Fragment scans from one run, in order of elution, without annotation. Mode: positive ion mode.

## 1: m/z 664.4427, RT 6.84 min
{"x": [664.4438, 660.8914, 333.1895, 144.0840, 312.2044, 427.3033, 89.0578, 222.0806, 171.0962, 175.0878, 243.1214, 379.3024, 71.0860, 334.1909, 260.1664, 620.9106, 419.2176, 532.8406, 567.3093], "h": [100, 13, 11, 9, 9, 9, 8, 8, 7, 7, 7, 7, 6, 6, 6, 6, 6, 6, 5]}

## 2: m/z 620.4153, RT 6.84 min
{"x": [620.4081, 244.1561, 245.0034, 90.0651, 166.1632, 245.1232, 353.3100, 581.3624, 136.1178, 377.2139, 436.2085, 99.1195, 310.2097, 340.2304, 289.1639, 315.2187, 467.2127, 595.3384, 221.1507, 226.1551, 617.4676], "h": [100, 5, 5, 5, 5, 5, 5, 4, 4, 4, 4, 4, 4, 4, 3, 3, 3, 3, 3, 3, 2]}

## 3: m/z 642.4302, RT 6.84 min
{"x": [642.4300, 283.2698, 166.0893, 222.0331, 284.2641, 255.2346, 288.1784, 286.1752, 289.1917, 593.3961, 155.0904, 598.4716, 166.1550, 184.0728, 188.1073, 287.1894, 597.7827, 529.4033, 640.9225, 302.1838, 596.3342, 419.7137], "h": [100, 10, 10, 9, 9, 8, 8, 7, 7, 7, 7, 7, 6, 6, 6, 6, 6, 6, 6, 6, 6, 5]}

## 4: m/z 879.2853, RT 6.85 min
{"x": [471.1054, 473.1005, 172.1149, 472.1059, 116.0523, 474.1053], "h": [100, 48, 20, 19, 6, 4]}

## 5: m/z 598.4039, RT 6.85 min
{"x": [598.3967, 177.1178, 287.1730, 514.6223, 573.6119, 133.0712, 313.1060, 555.4393, 424.3490, 587.2325, 595.3914, 221.1413, 596.3557, 283.1690, 394.2438, 199.1036, 296.7130, 311.2253, 340.2304, 276.1553, 196.0663, 213.1206], "h": [100, 8, 8, 7, 7, 6, 6, 6, 6, 5, 5, 5, 5, 5, 5, 4, 4, 4, 4, 4, 4, 4]}

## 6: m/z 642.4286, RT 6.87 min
{"x": [642.4261, 283.2618, 166.0905, 260.1663, 421.2389, 334.1674, 144.0686, 585.9972, 189.1665, 223.1552, 549.4764, 233.0800, 288.1880, 465.2719, 378.2230, 543.3973, 133.0820, 183.9690, 286.1800, 287.1405, 333.2010, 297.1852], "h": [100, 17, 14, 9, 5, 5, 4, 4, 4, 4, 4, 4, 4, 4, 4, 4, 3, 3, 3, 3, 3, 3]}

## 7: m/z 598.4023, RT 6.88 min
{"x": [598.3967, 166.0892, 596.2941, 124.0816, 286.1840, 80.0526, 161.1243, 261.1336, 507.2598, 188.0984, 190.0881, 177.1093, 260.1663, 265.1661, 333.1894, 455.2758, 479.2617, 131.0715, 311.2927, 378.2477, 413.2452, 569.2540], "h": [100, 5, 5, 4, 4, 4, 3, 3, 3, 3, 3, 3, 2, 2, 2, 2, 2, 2, 2, 2, 2, 2]}

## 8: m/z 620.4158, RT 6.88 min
{"x": [620.4096, 577.5569, 241.1575, 419.2304, 449.2303, 177.1153, 331.3072, 618.6094, 507.2741, 374.2913, 219.1740, 231.8264, 133.0859, 144.0380, 270.1821, 569.2844, 413.2874, 540.4297, 282.1615], "h": [100, 5, 5, 5, 5, 5, 5, 4, 4, 4, 4, 4, 3, 3, 3, 3, 3, 3, 3]}

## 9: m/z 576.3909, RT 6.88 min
{"x": [576.3871, 286.1908, 195.2103, 413.2745, 403.2421, 469.3366, 555.3489, 466.4413, 364.1870, 475.3209, 460.0074, 537.3142, 245.1929, 419.2253], "h": [100, 6, 5, 5, 5, 5, 5, 4, 4, 4, 4, 4, 3, 2]}

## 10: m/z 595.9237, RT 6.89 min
{"x": [370.3311, 260.1576, 339.2786, 197.2371, 198.0974, 330.1596, 479.2338, 89.0577, 340.3596, 532.4285, 465.2581, 156.0833, 270.2764, 437.2339, 308.1630, 312.1817, 270.1821, 289.1638, 457.3181, 243.1114, 437.3672, 176.1436], "h": [100, 78, 62, 60, 60, 58, 58, 54, 54, 54, 50, 48, 48, 48, 46, 46, 44, 44, 44, 42, 42, 40]}

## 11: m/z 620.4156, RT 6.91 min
{"x": [620.4149, 144.0763, 377.2137, 233.1384, 166.0893, 365.2827, 614.3683, 618.7450, 133.1031, 222.1471, 577.3886, 177.1106, 234.0834, 250.1886, 335.2170, 573.4039, 333.2011, 485.3229, 85.0980, 126.0561, 221.1412, 121.0684], "h": [100, 6, 4, 3, 3, 3, 3, 3, 2, 2, 2, 2, 2, 2, 2, 2, 2, 2, 2, 2, 2, 2]}

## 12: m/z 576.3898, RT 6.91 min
{"x": [576.3862, 379.1658, 333.1451, 429.1946, 177.1093, 111.0724, 269.0805, 288.1962, 345.1862, 515.6060, 144.0763, 515.4323, 166.0975, 374.1804, 481.2783, 347.3687, 250.1785, 286.1935, 427.2971, 174.1192, 421.2036, 445.1920], "h": [100, 4, 3, 3, 3, 3, 3, 3, 3, 3, 3, 2, 2, 2, 2, 2, 2, 2, 2, 2, 2, 2]}

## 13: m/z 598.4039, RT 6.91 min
{"x": [598.4003, 596.2936, 166.0975, 89.0578, 497.2750, 286.1774, 377.2161, 474.2655, 189.0789, 595.3867, 457.2910, 260.1669, 259.1393, 177.1139, 240.0305, 316.2266, 309.2718, 368.7628, 289.1591, 231.1088, 571.8423, 252.8168], "h": [100, 11, 4, 4, 3, 3, 3, 3, 3, 3, 2, 2, 2, 2, 2, 2, 2, 2, 2, 2, 2, 2]}

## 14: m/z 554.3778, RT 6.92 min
{"x": [554.3768, 552.3981, 179.1169, 551.3851, 89.0578, 313.2752, 415.2855, 141.1609, 552.6288, 380.7437, 261.1543, 276.1659, 550.6195, 303.1041, 221.1272, 244.1461, 287.1514, 551.6438, 487.8256, 229.1460, 377.2568, 459.4198], "h": [100, 6, 4, 4, 4, 4, 4, 3, 3, 3, 3, 3, 3, 3, 3, 3, 3, 2, 2, 2, 2, 2]}

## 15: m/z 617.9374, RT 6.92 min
{"x": [615.3978, 347.1786, 166.0811, 260.1561, 144.0763, 111.0522, 288.2000, 133.0859, 283.1797, 616.3922, 89.0547, 345.3520, 437.2341, 457.3495, 507.2599, 607.5622, 248.1361, 525.2902, 529.3739, 331.1681, 421.2338, 251.1978], "h": [100, 93, 87, 82, 71, 69, 64, 60, 60, 58, 56, 56, 53, 53, 53, 53, 51, 51, 51, 49, 49, 47]}

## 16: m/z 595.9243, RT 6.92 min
{"x": [144.0763, 133.0852, 333.1945, 210.1109, 401.0565, 166.0893, 377.2272, 107.0718, 196.1198, 221.1317, 261.1657, 555.3491, 179.1084, 337.1791, 451.3405, 188.1073, 376.2052, 175.0962, 245.1331, 435.2106, 399.2841, 422.2507], "h": [100, 90, 46, 39, 32, 31, 28, 27, 27, 26, 26, 26, 25, 25, 24, 23, 23, 22, 22, 22, 21, 21]}

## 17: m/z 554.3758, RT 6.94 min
{"x": [554.3735, 552.4008, 177.1097, 263.1466, 132.0075, 314.2016, 289.1631, 303.1380, 437.2483, 89.0579, 365.4052, 552.6378, 183.1490, 218.9198, 267.9661, 289.0453, 415.2734, 95.0440, 550.6437, 551.3848, 274.0731, 343.2003], "h": [100, 5, 4, 3, 3, 3, 3, 3, 3, 3, 3, 3, 2, 2, 2, 2, 2, 2, 2, 2, 2, 2]}

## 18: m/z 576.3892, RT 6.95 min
{"x": [576.3873, 144.0766, 89.0579, 574.3613, 413.3014, 117.0972, 131.0718, 133.0862, 405.2679, 191.1181, 251.1377, 378.1991, 177.1182, 410.9980, 333.2018, 461.3217, 404.2420, 500.4079, 217.0753, 533.0035, 151.1542, 377.1957], "h": [100, 3, 3, 3, 2, 2, 2, 2, 2, 2, 2, 2, 2, 2, 2, 2, 1, 1, 1, 1, 1, 1]}

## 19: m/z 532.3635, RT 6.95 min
{"x": [532.3574, 87.0484, 304.1154, 140.0653, 212.1358, 229.1464, 199.1021, 217.0987, 273.1611, 443.2934, 177.1182, 421.2437, 135.1308, 230.1607, 393.0052, 438.2351, 200.1486, 255.1740, 313.2758, 223.1271, 468.8269], "h": [100, 5, 5, 5, 5, 5, 4, 4, 4, 4, 4, 4, 4, 4, 4, 4, 3, 3, 3, 3, 3]}

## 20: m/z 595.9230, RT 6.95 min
{"x": [166.1060, 144.0689, 124.0818, 260.1669, 261.1858, 87.0424, 162.0808, 89.0579, 216.1184, 86.0995, 211.2641, 393.2201, 269.0524, 523.2772, 500.3651, 554.8697, 555.1400, 377.2215, 419.2314, 460.0768, 563.3851, 117.0696], "h": [100, 78, 76, 76, 76, 66, 64, 60, 60, 54, 52, 52, 50, 50, 46, 46, 46, 44, 44, 44, 42, 38]}

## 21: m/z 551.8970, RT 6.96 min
{"x": [144.0766, 310.2205, 133.0862, 150.0591, 379.1665, 261.1961, 239.1233, 298.3518, 364.9546, 273.1769, 377.2204, 420.3284, 175.9918, 455.3585, 199.1669], "h": [100, 59, 56, 51, 46, 43, 38, 38, 35, 33, 33, 33, 32, 32, 30]}

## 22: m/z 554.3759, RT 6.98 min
{"x": [554.3743, 551.3959, 551.6237, 89.0580, 133.0862, 552.3774, 175.0966, 80.0528, 315.1967, 485.3413, 174.0608, 313.1772, 155.0979, 297.2080, 499.3678, 295.1487, 394.2953, 258.1559, 513.3662, 177.1049, 239.1483, 286.2779], "h": [100, 5, 4, 4, 3, 2, 2, 2, 2, 2, 2, 2, 2, 2, 2, 1, 1, 1, 1, 1, 1, 1]}

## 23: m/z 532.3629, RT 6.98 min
{"x": [532.3621, 529.3680, 89.0580, 403.1979, 303.1492, 229.1501, 287.1521, 177.1417, 270.1828, 530.4083, 205.1299, 249.1719, 256.1627, 261.1241, 159.0682, 312.6895, 529.8663, 432.1189, 276.1665, 377.2206, 530.2114, 501.3496], "h": [100, 10, 9, 7, 7, 6, 6, 6, 5, 5, 5, 5, 5, 5, 5, 5, 5, 4, 4, 4, 4, 4]}

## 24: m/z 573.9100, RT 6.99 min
{"x": [286.1797, 172.0848, 571.4080, 200.0946, 571.6151, 288.1927, 175.0629, 298.1502, 309.2725, 361.1291, 417.2111, 441.3498, 399.2013, 260.1667, 284.2002, 380.2818, 89.0580, 311.2823, 422.2451, 179.1429, 212.1062, 289.0887], "h": [100, 89, 79, 60, 53, 51, 47, 45, 45, 44, 44, 43, 40, 37, 37, 37, 36, 36, 36, 35, 35, 35]}

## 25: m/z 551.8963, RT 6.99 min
{"x": [188.0990, 166.0897, 505.8123, 356.2040, 270.1828, 360.2333, 271.1790, 177.1097, 333.1903, 409.2943, 199.0950, 89.0608, 474.1555, 484.3697, 288.2007, 97.1057, 259.2426, 289.1754, 284.1680, 369.2780, 133.0936, 286.1808], "h": [100, 51, 47, 45, 42, 36, 35, 32, 32, 32, 31, 29, 29, 28, 27, 26, 26, 26, 24, 24, 23, 23]}

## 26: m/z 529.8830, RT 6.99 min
{"x": [177.1097, 261.1755, 467.9442, 149.0584, 228.0575, 274.1998, 275.1400, 276.1665, 273.1559, 102.0731, 229.1465, 419.2185, 288.0276, 339.3056, 358.1917, 527.3185, 173.1202, 181.1619, 260.1567, 306.1530, 357.1912, 262.1757], "h": [100, 72, 70, 66, 66, 62, 62, 60, 58, 53, 53, 53, 51, 51, 51, 51, 49, 49, 49, 49, 49, 47]}

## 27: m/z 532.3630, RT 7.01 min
{"x": [532.3594, 449.3795, 89.0518, 306.2083, 210.1165, 149.0612, 127.1463, 529.3654, 254.0752, 283.1798, 339.2907, 494.2099, 290.1730, 375.1979, 377.2076, 443.3062, 488.3470, 153.1116, 223.1173, 236.0674, 489.3052, 111.1195], "h": [100, 2, 2, 2, 2, 2, 2, 2, 2, 2, 2, 2, 2, 2, 2, 2, 2, 1, 1, 1, 1, 1]}

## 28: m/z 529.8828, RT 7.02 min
{"x": [274.1466, 211.1248, 107.0521, 81.0652, 123.1109, 241.2369, 219.1742, 518.5051, 508.2801, 133.0826, 273.1976, 265.2598, 381.3163, 339.1851, 401.1972, 509.3009, 177.1095, 266.0702, 338.2583, 270.1928, 333.1897, 161.1163], "h": [100, 75, 67, 63, 63, 63, 62, 62, 58, 56, 56, 52, 52, 50, 50, 50, 48, 48, 46, 44, 44, 42]}

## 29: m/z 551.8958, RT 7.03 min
{"x": [133.0860, 288.1965, 377.2076, 272.2082, 298.3404, 548.4615, 217.1407, 177.1126, 338.1763, 311.2930, 316.2382, 379.2405, 513.4088, 324.1191, 381.2624, 271.1891, 375.1924, 244.1264, 295.1343, 166.0894, 221.1414, 247.1132], "h": [100, 91, 89, 63, 63, 61, 59, 55, 55, 52, 52, 52, 52, 50, 50, 48, 48, 46, 46, 45, 45, 43]}

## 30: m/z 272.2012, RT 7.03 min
{"x": [272.2030, 270.1868, 159.0666, 172.0771, 185.0804, 175.0644, 186.0847, 184.0749, 188.0737, 168.0826, 198.1335, 174.0773, 266.2885, 199.0857, 169.0958, 143.0759, 216.0994, 170.0640, 160.0728, 202.0873, 253.0704, 158.0646], "h": [100, 40, 31, 25, 25, 20, 16, 14, 12, 10, 8, 7, 7, 7, 6, 6, 6, 6, 6, 6, 5, 5]}

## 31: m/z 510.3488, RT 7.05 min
{"x": [510.3445, 242.1383, 218.1089, 188.0721, 507.3952, 133.0785, 314.7772, 358.1785, 336.1159, 481.2634, 85.1026, 172.1147, 176.0674, 391.1867, 471.3684, 507.7443, 508.4416, 286.1799, 315.1957, 163.1532, 243.1212, 274.1462], "h": [100, 10, 9, 9, 8, 8, 8, 8, 7, 7, 7, 7, 7, 7, 7, 6, 6, 6, 6, 6, 6, 5]}

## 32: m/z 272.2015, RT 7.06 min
{"x": [272.2005, 172.0741, 159.0670, 184.0733, 270.1872, 185.0798, 173.0777, 175.0623, 198.0911, 160.0661, 168.0788, 188.0634, 186.0636, 187.0857, 146.0540, 199.1034, 144.0762, 158.0644, 214.1265, 224.0701, 177.0498], "h": [100, 38, 38, 33, 32, 20, 13, 11, 7, 7, 7, 7, 6, 6, 6, 5, 5, 4, 4, 4, 3]}

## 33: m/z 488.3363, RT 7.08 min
{"x": [488.3361, 362.2037, 402.2355, 481.2695, 172.0730, 485.3872, 119.0848, 179.0059, 309.1260, 330.2639, 430.2912, 169.0762, 211.0918, 457.3590, 178.1116, 392.6885, 486.4590, 156.0754, 250.0877, 323.1212, 442.9435, 305.1604], "h": [100, 17, 10, 9, 6, 6, 6, 6, 6, 5, 5, 5, 5, 5, 4, 4, 4, 4, 4, 4, 4, 3]}

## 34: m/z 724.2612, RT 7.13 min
{"x": [683.2330, 685.2266, 684.2405, 667.2021, 722.3583, 399.0782, 721.3495, 415.1145, 686.2385, 668.2151, 359.0430, 669.2034, 401.0826, 102.1310, 629.1558, 377.0510, 413.2622, 381.0676, 611.1331, 241.1997], "h": [100, 37, 33, 22, 13, 11, 10, 10, 9, 9, 7, 7, 6, 5, 5, 5, 4, 4, 4, 4]}

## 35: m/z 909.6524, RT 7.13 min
{"x": [286.1795, 288.1974, 287.1871, 289.1960, 909.6474], "h": [100, 74, 26, 16, 10]}

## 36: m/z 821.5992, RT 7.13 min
{"x": [821.5950, 510.3435, 288.1913, 289.1960, 204.1176, 188.0988, 393.3046, 575.3237, 327.0867, 576.3790, 431.3371, 283.1586, 467.3235, 698.9824, 287.2023, 373.7126, 513.5824, 429.2348, 429.3405, 197.0674, 409.1778, 786.5834], "h": [100, 11, 6, 4, 4, 4, 4, 4, 4, 3, 3, 3, 3, 3, 3, 3, 3, 3, 3, 3, 3, 3]}

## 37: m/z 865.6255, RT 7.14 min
{"x": [865.6265, 244.1694, 495.3026, 393.3037, 245.1692, 668.6984, 135.1011, 496.3139, 177.1096, 246.0824, 463.1166, 534.2399, 593.1484, 252.1588, 779.5916, 413.2363, 683.2316, 221.1434, 333.9932, 328.1942, 299.1999, 475.3129], "h": [100, 17, 13, 11, 5, 5, 4, 4, 4, 3, 3, 3, 3, 3, 3, 3, 3, 3, 3, 3, 3, 3]}

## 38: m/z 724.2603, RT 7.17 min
{"x": [683.2347, 685.2299, 684.2344, 686.2256, 667.2105, 333.0293, 349.0582, 433.1221, 279.1121, 669.1964], "h": [100, 31, 22, 10, 8, 6, 4, 4, 4, 4]}

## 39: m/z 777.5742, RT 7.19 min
{"x": [777.5701, 254.2988, 198.2323, 393.7128, 158.9635, 700.7526, 89.0579, 289.2016, 439.3028, 284.2643, 197.0852, 287.1733, 288.1958, 429.9480, 260.1667, 406.3460, 406.4360, 641.6817, 286.1762, 423.3521, 485.2953, 517.4462], "h": [100, 3, 2, 2, 2, 2, 2, 2, 2, 2, 1, 1, 1, 1, 1, 1, 1, 1, 1, 1, 1, 1]}

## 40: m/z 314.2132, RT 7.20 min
{"x": [314.2113, 188.0672, 175.0587, 312.1999, 146.0571, 147.0602, 176.0737, 172.0766, 159.0679, 200.0672, 184.0730, 172.1652, 272.2062, 160.0663, 294.2043, 177.0756, 199.0587, 120.0467, 163.0477, 256.2643, 147.1143, 202.0828], "h": [100, 17, 14, 14, 13, 12, 12, 12, 11, 8, 8, 6, 6, 6, 6, 6, 6, 5, 5, 5, 5, 5]}

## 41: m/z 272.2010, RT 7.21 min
{"x": [272.1998, 270.1838, 184.0751, 185.0865, 159.0692, 175.0636, 188.0725, 172.0790, 168.0805, 183.0712, 160.0779, 186.0797, 173.0804, 120.0424, 258.1453, 199.0767, 212.1170, 187.1005, 242.1486, 158.0486, 190.0795, 174.0521], "h": [100, 52, 39, 30, 28, 26, 19, 15, 13, 11, 10, 9, 8, 7, 7, 7, 6, 5, 5, 5, 5, 5]}

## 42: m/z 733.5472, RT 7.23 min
{"x": [733.5452, 260.1656, 398.3045, 631.3900, 591.5194, 365.2953, 373.2198, 272.1978, 314.2014, 312.2094, 259.1499, 564.2928, 307.1461, 394.3202, 395.3093, 450.2448, 566.1719, 671.5032, 270.1825, 538.1955, 589.5368, 689.2258], "h": [100, 13, 3, 3, 3, 3, 3, 3, 3, 2, 2, 2, 2, 2, 2, 2, 2, 2, 2, 2, 2, 2]}

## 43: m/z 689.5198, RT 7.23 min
{"x": [689.5173, 286.1805, 260.1628, 417.3278, 450.2448, 683.8148, 288.1937, 186.0413, 302.1620, 271.0738, 556.1913, 645.3037, 191.0387, 274.1835, 287.1841, 168.1081, 405.9865, 620.6730, 332.3178, 272.2030, 109.0997, 590.3883], "h": [100, 1, 1, 1, 1, 1, 1, 1, 1, 1, 1, 1, 1, 1, 1, 1, 1, 1, 1, 1, 1, 1]}

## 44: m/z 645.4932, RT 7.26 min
{"x": [645.4908, 643.2869, 260.1626, 626.9774, 607.6730, 112.1162, 298.6819, 316.2044, 530.6512, 315.0946, 474.2122, 265.1666, 494.1819, 565.6412, 629.5975, 643.5084, 342.2207, 394.3456, 276.1557, 585.1345], "h": [100, 2, 1, 1, 1, 1, 1, 1, 1, 1, 1, 1, 1, 1, 1, 1, 1, 1, 1, 1]}

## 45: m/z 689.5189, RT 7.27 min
{"x": [689.5181, 260.1668, 288.1896, 184.1077, 286.1760, 97.0994, 429.3008, 184.8955, 179.9969, 272.1979, 334.0049, 499.1821, 279.1507, 431.3503, 192.0532, 213.0836, 268.7491, 393.2072, 271.1893, 274.1785, 411.0366, 551.4963], "h": [100, 11, 6, 6, 5, 5, 5, 4, 4, 4, 4, 4, 4, 4, 4, 4, 4, 4, 4, 4, 4, 4]}

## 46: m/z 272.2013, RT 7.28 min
{"x": [272.2013, 270.1842, 184.0753, 159.0661, 185.0816, 172.0756, 175.0636, 146.0591, 186.0901, 198.0888, 160.0704, 168.0833, 200.0709, 199.0924, 258.1863, 240.1394, 144.0688, 118.0647, 131.0717, 269.2090, 129.0726, 145.0498], "h": [100, 65, 52, 36, 29, 28, 21, 16, 15, 13, 13, 11, 10, 8, 8, 7, 7, 7, 7, 7, 6, 5]}

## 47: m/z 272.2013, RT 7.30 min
{"x": [272.2013, 270.1852, 185.0831, 159.0654, 184.0759, 172.0751, 174.0535, 175.0603, 160.0723, 198.0973, 168.0833, 158.0567, 147.0603, 186.0732, 181.0674, 199.0858, 170.0877, 255.2553, 188.0670, 201.1171, 189.1405, 83.0514], "h": [100, 78, 41, 39, 36, 28, 23, 22, 12, 10, 9, 9, 8, 7, 7, 7, 7, 7, 6, 6, 6, 5]}

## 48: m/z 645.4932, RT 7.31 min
{"x": [645.4922, 286.1755, 304.1930, 474.1649, 385.2535, 642.4217, 176.0677, 392.3356, 261.1650, 171.0881, 282.1191, 442.3018, 210.0705, 473.1979, 471.1065], "h": [100, 18, 10, 10, 8, 8, 7, 7, 7, 6, 6, 6, 5, 5, 5]}

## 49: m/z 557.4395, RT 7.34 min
{"x": [557.4390, 289.2079, 203.1354, 409.2942, 260.1670, 274.1431, 300.2485, 210.0984, 286.1700, 304.1932, 555.4218, 339.2912, 539.3943, 158.0648, 497.3755, 447.3096, 123.0828, 285.1788, 272.1140, 554.8650], "h": [100, 6, 5, 5, 5, 5, 5, 4, 4, 4, 4, 4, 4, 4, 4, 3, 3, 3, 3, 3]}

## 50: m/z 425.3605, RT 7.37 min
{"x": [425.3589, 423.3267, 407.2907, 408.2922, 393.2766, 224.0514, 137.1237, 385.2220, 366.2582], "h": [100, 93, 20, 9, 9, 6, 5, 5, 4]}

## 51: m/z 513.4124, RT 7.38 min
{"x": [513.4081, 511.3909, 169.1344, 258.1452, 471.1126, 146.0571, 494.2808, 274.1542, 443.2929, 275.1819, 403.3065, 346.0515], "h": [100, 16, 12, 11, 11, 11, 10, 9, 8, 7, 7, 6]}

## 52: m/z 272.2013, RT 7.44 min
{"x": [272.2020, 270.1859, 184.0724, 159.0669, 172.0788, 185.0850, 175.0596, 200.1028, 160.0700, 217.1590, 198.0882, 188.0683, 201.0777, 187.1030, 174.0517, 173.0860, 154.0671, 186.0719, 245.1028], "h": [100, 66, 28, 20, 15, 13, 10, 6, 5, 5, 5, 4, 4, 4, 3, 3, 3, 3, 3]}

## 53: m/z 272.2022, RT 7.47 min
{"x": [270.1839, 184.0741, 159.0657, 160.0745, 172.0740, 175.0636, 185.0786, 186.0637, 188.0806, 173.0859, 146.0489, 207.0597, 257.9090, 245.1525, 170.0553, 183.0652, 270.0559, 177.0411, 148.0663, 143.0679], "h": [100, 94, 49, 40, 37, 36, 30, 17, 13, 12, 12, 12, 11, 11, 9, 9, 9, 8, 7, 6]}

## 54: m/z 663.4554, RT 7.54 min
{"x": [495.2639, 551.3256, 439.1992, 383.1426, 496.2652, 607.3892, 608.3911, 552.3269, 440.2050, 384.1372, 497.2563, 327.0790, 663.4515, 363.1774, 251.0457, 553.3458, 661.4808], "h": [100, 85, 53, 35, 25, 25, 19, 18, 16, 15, 10, 9, 9, 5, 5, 4, 4]}

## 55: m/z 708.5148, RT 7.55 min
{"x": [495.2616, 607.3876, 551.3231, 439.1952, 608.3907, 496.2764, 663.4494, 664.4508, 552.3242, 440.2046, 307.1003, 383.1477, 497.2734, 287.1940, 585.6875, 327.0793, 665.4365, 401.2726, 384.1458, 609.3922, 553.3173], "h": [100, 73, 55, 47, 47, 46, 40, 26, 23, 20, 16, 13, 11, 10, 10, 9, 9, 8, 7, 7, 5]}

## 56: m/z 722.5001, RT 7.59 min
{"x": [685.4365, 495.2675, 551.3204, 439.1983, 607.3896, 496.2695, 608.3896, 663.4581, 552.3289, 686.4424, 383.1489, 664.4535, 384.1432, 440.2035, 609.3801, 497.2600, 307.1117, 672.2284, 719.4681, 672.4432, 441.2142, 683.9796], "h": [100, 48, 30, 28, 26, 23, 20, 18, 14, 12, 11, 11, 8, 8, 8, 6, 5, 5, 5, 4, 4, 4]}

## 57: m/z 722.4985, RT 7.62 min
{"x": [685.4353, 439.1996, 495.2669, 551.3278, 607.3908, 496.2618, 608.3974, 552.3370, 686.4360, 440.2042, 383.1385, 663.4545, 657.3238, 363.1570, 609.3972, 664.4372], "h": [100, 50, 35, 32, 21, 19, 14, 11, 8, 8, 7, 6, 5, 5, 5, 5]}

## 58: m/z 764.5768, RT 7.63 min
{"x": [102.1261, 725.3576, 103.1306, 117.0900, 359.1927, 100.1070, 170.0971, 453.2245, 225.1210, 539.4227, 726.4746, 495.3578, 725.4824, 727.3638], "h": [100, 17, 15, 11, 11, 10, 9, 8, 8, 7, 6, 6, 6, 5]}

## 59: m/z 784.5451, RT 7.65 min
{"x": [122.0974, 123.0950, 495.2617, 124.0845, 607.3923, 552.3279, 551.3231, 608.4064], "h": [100, 21, 16, 9, 6, 5, 5, 4]}

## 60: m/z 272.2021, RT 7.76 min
{"x": [272.2000, 184.0742, 159.0652, 185.0772, 172.0755, 198.0884, 270.1816, 158.0885, 175.0624, 270.3257, 199.0944, 187.0596, 188.0984, 167.0764, 173.0777, 176.0674, 186.0799, 160.0661], "h": [100, 47, 28, 21, 19, 18, 17, 11, 11, 10, 10, 9, 7, 7, 7, 7, 6, 6]}

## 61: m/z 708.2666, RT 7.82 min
{"x": [667.2399, 669.2324, 668.2448, 670.2276, 651.2048, 652.2148, 653.2057, 383.0883, 671.2220, 433.1236, 435.1100, 333.0502, 317.0393, 417.1083, 260.1716, 301.0284, 299.0290, 335.0549, 477.1658], "h": [100, 32, 28, 15, 15, 10, 8, 8, 7, 7, 6, 6, 5, 5, 4, 4, 4, 4, 4]}

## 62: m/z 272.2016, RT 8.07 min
{"x": [272.1999, 270.1852, 159.0689, 184.0762, 160.0697, 172.0761, 188.0727, 185.0830, 175.0595, 174.0607, 186.0562, 132.0514, 161.0842, 199.1039, 198.0889, 256.1218, 146.0650, 156.0758, 191.1622, 201.1146], "h": [100, 53, 46, 39, 16, 16, 16, 10, 9, 8, 7, 6, 6, 6, 6, 6, 5, 5, 5, 5]}

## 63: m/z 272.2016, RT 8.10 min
{"x": [272.2021, 270.1847, 159.0685, 184.0761, 175.0642, 172.0729, 160.0705, 158.0606, 48.9199, 173.1028, 176.0673, 214.1265, 186.0703, 198.0883, 215.1256, 168.0829, 200.0758, 147.0676, 270.3181, 185.0916, 240.2277], "h": [100, 40, 29, 29, 13, 9, 9, 6, 5, 5, 5, 5, 5, 5, 5, 4, 4, 4, 4, 4, 3]}

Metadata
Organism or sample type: Pseudomonas aeruginosa
Acquired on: microTOF LC
Run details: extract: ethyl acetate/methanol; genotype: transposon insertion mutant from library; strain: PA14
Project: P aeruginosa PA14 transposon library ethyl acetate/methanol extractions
